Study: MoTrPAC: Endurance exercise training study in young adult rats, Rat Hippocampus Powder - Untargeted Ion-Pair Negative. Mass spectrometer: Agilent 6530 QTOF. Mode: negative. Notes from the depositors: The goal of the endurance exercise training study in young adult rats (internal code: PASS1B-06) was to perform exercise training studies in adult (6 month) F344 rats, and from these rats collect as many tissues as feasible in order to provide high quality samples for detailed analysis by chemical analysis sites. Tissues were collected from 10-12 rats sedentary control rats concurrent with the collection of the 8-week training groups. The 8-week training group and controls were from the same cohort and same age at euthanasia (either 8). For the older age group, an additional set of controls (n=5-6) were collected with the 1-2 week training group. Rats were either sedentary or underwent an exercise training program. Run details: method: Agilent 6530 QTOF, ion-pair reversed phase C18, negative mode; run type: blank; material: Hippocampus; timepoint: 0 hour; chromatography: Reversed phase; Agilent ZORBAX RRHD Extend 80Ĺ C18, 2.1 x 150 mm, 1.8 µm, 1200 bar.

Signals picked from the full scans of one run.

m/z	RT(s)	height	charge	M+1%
477.953	812	1.0e3	-	-
602.027	812	9.2e2	-	-
621.026	813	2.1e3	-	-
674.046	813	2.1e3	-	-
694.040	813	2.0e3	-	-
716.042	813	1.9e3	-	-
676.038	813	1.8e3	-	-
678.026	813	1.8e3	-	-
684.027	813	1.6e3	-	-
834.045	813	1.6e3	-	-
632.031	813	1.5e3	-	-
533.017	813	1.5e3	-	-
616.028	813	1.3e3	-	-
493.008	813	1.2e3	-	-
892.054	813	9.9e2	-	-
515.015	813	9.8e2	-	-
463.008	813	9.4e2	-	-
971.063	813	7.2e2	-	-
818.055	814	2.1e3	-	-
704.045	814	1.8e3	-	-
575.018	814	1.7e3	-	-
736.050	814	1.7e3	-	-
887.052	814	1.7e3	-	-
628.041	814	1.6e3	-	-
668.035	814	1.4e3	-	-
882.068	814	1.3e3	-	-
618.015	814	1.2e3	-	-
584.021	814	1.1e3	-	-
582.029	814	1.0e3	-	-
756.050	815	1.7e3	-	-
850.061	815	1.5e3	-	-
800.042	815	1.5e3	-	-
909.071	815	1.3e3	-	-
939.061	815	1.2e3	-	-
416.275	815	1.2e3	-	-
377.191	815	1.2e3	-	-
592.032	815	1.2e3	-	-
941.044	815	9.2e2	-	-
883.057	816	2.0e3	-	-
853.052	816	1.9e3	-	-
